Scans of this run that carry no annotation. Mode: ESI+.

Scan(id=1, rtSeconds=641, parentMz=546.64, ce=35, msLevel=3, mz=[258.7721, 274.6758, 327.0204, 394.7438, 410.7373, 460.7037, 462.8383, 478.7254], intensity=[3, 10, 4, 26, 71, 2, 97, 100])

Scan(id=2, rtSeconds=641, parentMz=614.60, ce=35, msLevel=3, mz=[342.8047, 394.8601, 410.7845, 462.6885, 478.7542, 530.8657, 546.8008, 567.1226], intensity=[4, 10, 8, 30, 100, 32, 15, 11])

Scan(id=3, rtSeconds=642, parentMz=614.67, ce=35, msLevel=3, mz=[258.6131, 342.6998, 378.7233, 394.7142, 410.6996, 462.8889, 478.6682, 479.2708, 530.8280, 546.6771], intensity=[4, 6, 2, 10, 5, 34, 100, 4, 23, 13])

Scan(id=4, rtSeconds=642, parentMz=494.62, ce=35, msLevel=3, mz=[258.7191, 274.8066, 342.7329, 358.7712, 410.6455, 426.1960, 426.8417], intensity=[4, 13, 27, 20, 100, 10, 17])

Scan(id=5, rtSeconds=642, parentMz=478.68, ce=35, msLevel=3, mz=[190.9578, 258.8841, 274.7406, 326.6807, 342.7371, 394.7284, 410.6509], intensity=[3, 9, 14, 10, 43, 83, 100])

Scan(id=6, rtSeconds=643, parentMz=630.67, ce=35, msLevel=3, mz=[285.8014, 299.0327, 394.8541, 411.0197, 478.9571, 494.6624, 546.6780, 562.2149, 562.8550], intensity=[3, 3, 6, 8, 83, 100, 27, 6, 31])

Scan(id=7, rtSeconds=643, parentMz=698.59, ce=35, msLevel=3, mz=[410.7014, 412.1242, 462.6975, 479.0453, 494.7187, 530.7982, 546.6771, 562.4202, 614.4972, 629.9346, 630.7520], intensity=[18, 31, 35, 39, 54, 37, 54, 24, 100, 12, 17])

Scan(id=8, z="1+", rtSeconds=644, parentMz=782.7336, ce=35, mz=[410.6689, 478.6520, 494.7628, 510.8217, 546.6830, 562.6202, 614.5380, 630.6004, 646.5118, 661.9997, 698.6411, 714.5316, 734.3082], intensity=[7, 24, 38, 10, 9, 45, 8, 63, 41, 11, 100, 10, 4])

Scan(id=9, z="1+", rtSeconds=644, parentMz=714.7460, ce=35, mz=[342.7262, 394.8691, 426.6694, 463.1252, 494.7464, 510.5422, 546.6800, 562.6224, 578.5937, 630.6089, 646.6342], intensity=[2, 2, 6, 5, 37, 5, 10, 78, 42, 100, 22])

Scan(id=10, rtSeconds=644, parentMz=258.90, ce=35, mz=[122.7943, 190.8910], intensity=[73, 100])

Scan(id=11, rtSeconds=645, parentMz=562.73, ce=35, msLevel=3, mz=[274.6269, 342.8515, 410.1926, 410.8644, 426.5756, 478.6752, 494.6008], intensity=[2, 4, 5, 27, 15, 100, 31])

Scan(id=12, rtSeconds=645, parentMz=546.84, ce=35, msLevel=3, mz=[258.8361, 394.6760, 410.7628, 462.7966, 478.8072], intensity=[4, 26, 74, 100, 82])

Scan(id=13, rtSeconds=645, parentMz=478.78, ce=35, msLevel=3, mz=[258.9085, 275.1371, 326.8151, 342.7622, 394.7430, 410.7074], intensity=[4, 3, 17, 68, 98, 100])

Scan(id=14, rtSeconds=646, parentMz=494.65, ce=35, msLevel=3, mz=[258.8002, 274.8610, 342.7722, 358.8317, 410.6452, 426.6344], intensity=[3, 14, 20, 14, 100, 34])

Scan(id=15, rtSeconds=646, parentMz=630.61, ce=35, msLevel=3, mz=[342.4788, 394.6221, 410.7389, 478.8544, 494.0975, 494.7551, 546.5613, 562.5502], intensity=[3, 6, 21, 100, 6, 58, 62, 20])

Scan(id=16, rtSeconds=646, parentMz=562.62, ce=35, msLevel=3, mz=[274.8228, 290.5905, 342.8831, 410.7431, 426.6003, 478.7629, 494.6481], intensity=[9, 3, 5, 37, 24, 100, 34])

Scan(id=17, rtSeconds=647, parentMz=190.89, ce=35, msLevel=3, mz=[122.8967], intensity=[100])

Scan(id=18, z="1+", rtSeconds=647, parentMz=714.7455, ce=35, mz=[342.8265, 410.7824, 478.8292, 494.6750, 510.5185, 546.7143, 562.6640, 578.5965, 630.6095, 646.5922, 691.4469], intensity=[2, 10, 30, 47, 4, 12, 95, 38, 100, 22, 2])

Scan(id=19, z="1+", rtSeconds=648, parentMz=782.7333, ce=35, mz=[290.8240, 478.7289, 494.2852, 562.5483, 575.6234, 621.0333, 623.1572, 630.6325, 698.5953, 714.7449, 722.2504, 763.8513], intensity=[9, 21, 32, 37, 65, 64, 47, 18, 100, 23, 27, 27])

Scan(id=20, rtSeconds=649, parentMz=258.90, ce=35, mz=[122.8202, 174.9225, 190.8203], intensity=[76, 3, 100])

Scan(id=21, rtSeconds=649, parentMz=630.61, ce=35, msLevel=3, mz=[191.1062, 342.6566, 410.5917, 462.8457, 478.7892, 494.6690, 546.7675, 562.5431], intensity=[4, 8, 22, 10, 100, 67, 43, 15])

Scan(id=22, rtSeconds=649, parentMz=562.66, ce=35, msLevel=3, mz=[274.6968, 342.7597, 394.6801, 410.7142, 426.7261, 478.7798, 494.7222], intensity=[8, 2, 10, 45, 24, 100, 41])

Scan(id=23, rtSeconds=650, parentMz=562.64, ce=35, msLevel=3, mz=[274.9105, 290.6994, 410.5072, 411.1681, 426.6366, 478.7459, 494.6880], intensity=[6, 3, 30, 2, 35, 100, 33])

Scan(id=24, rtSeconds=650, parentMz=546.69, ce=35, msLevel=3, mz=[190.9220, 274.6643, 394.7559, 410.6913, 462.8215, 478.8549], intensity=[6, 8, 22, 81, 100, 64])

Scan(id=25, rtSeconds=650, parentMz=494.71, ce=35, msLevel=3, mz=[258.9320, 274.8242, 342.7448, 358.8859, 410.7301, 426.6687], intensity=[2, 10, 14, 16, 100, 22])

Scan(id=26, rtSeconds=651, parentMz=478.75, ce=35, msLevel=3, mz=[258.9415, 274.6821, 326.8825, 342.7746, 394.6858, 410.7675, 432.7503], intensity=[11, 8, 8, 59, 85, 100, 4])

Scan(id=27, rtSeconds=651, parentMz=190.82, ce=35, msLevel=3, mz=[122.8743], intensity=[100])

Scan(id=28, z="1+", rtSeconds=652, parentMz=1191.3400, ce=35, mz=[705.3689, 849.3431, 867.3911, 969.3138, 996.7471, 1011.4465, 1029.3215, 1071.2961, 1106.3665, 1131.4797, 1173.3467], intensity=[7, 10, 9, 4, 2, 22, 69, 8, 5, 100, 3])

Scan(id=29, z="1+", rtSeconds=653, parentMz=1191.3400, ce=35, mz=[705.2768, 849.2786, 867.3820, 868.4391, 1011.4148, 1012.4451, 1029.3943, 1030.3718, 1071.3921, 1131.4073, 1132.4287, 1173.3765], intensity=[5, 8, 12, 5, 31, 4, 50, 19, 7, 100, 47, 2])

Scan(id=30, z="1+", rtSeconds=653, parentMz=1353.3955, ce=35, mz=[849.2787, 867.2821, 1011.2480, 1029.3428, 1131.6711, 1173.3914, 1191.4067, 1233.4146, 1293.4675, 1335.6125], intensity=[4, 11, 10, 13, 2, 14, 49, 10, 100, 2])

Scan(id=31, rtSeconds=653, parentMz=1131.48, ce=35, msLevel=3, mz=[645.3304, 807.2555, 892.8419, 969.4154, 1011.2351, 1011.8827, 1071.4767], intensity=[8, 2, 3, 28, 11, 2, 100])

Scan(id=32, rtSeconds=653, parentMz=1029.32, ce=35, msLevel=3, mz=[322.9758, 356.9500, 543.2524, 687.1796, 705.3752, 849.2986, 867.3971, 969.3091, 992.1190, 1011.6589], intensity=[5, 5, 7, 7, 13, 9, 30, 100, 2, 7])

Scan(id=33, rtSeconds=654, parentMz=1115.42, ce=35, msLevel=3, mz=[509.3600, 629.3665, 671.3542, 731.4971, 791.4251, 833.4453, 893.5963, 953.4738, 995.3777, 1055.4513], intensity=[5, 7, 5, 3, 9, 10, 7, 27, 23, 100])

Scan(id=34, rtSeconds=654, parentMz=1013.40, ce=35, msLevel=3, mz=[509.4072, 527.4550, 629.5153, 671.3994, 689.4250, 791.3029, 833.3625, 851.4752, 893.4587, 953.4460, 995.3333], intensity=[26, 5, 4, 36, 18, 5, 48, 60, 3, 100, 5])

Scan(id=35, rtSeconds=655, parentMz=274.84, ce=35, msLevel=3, mz=[122.8389, 190.8795, 206.8650], intensity=[19, 100, 68])

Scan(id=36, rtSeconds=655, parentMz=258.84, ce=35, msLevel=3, mz=[122.8354, 174.8857, 190.8611], intensity=[87, 3, 100])

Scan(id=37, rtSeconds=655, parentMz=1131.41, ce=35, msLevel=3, mz=[807.5374, 968.9156, 969.6195, 1011.4685, 1071.4445, 1113.4392], intensity=[4, 5, 3, 8, 100, 2])

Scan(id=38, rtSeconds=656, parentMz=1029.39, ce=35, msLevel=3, mz=[849.3927, 969.3066, 1011.2263], intensity=[7, 100, 12])

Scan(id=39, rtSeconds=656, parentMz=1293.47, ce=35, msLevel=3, mz=[849.3218, 969.2429, 1011.3424, 1071.3430, 1131.4591, 1173.3940, 1233.4146], intensity=[5, 3, 4, 2, 12, 12, 100])

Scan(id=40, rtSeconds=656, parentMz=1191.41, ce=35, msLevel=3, mz=[705.3839, 849.5636, 867.4265, 1011.4495, 1029.4050, 1071.5527, 1131.4049], intensity=[22, 30, 8, 41, 71, 33, 100])

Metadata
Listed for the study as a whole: food metagenome, blank sample
Mass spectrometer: LTQ-FT (Thermo Fisher Scientific)
Run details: organism: food metagenome; food: Lactic acid bacteria beverages
Title: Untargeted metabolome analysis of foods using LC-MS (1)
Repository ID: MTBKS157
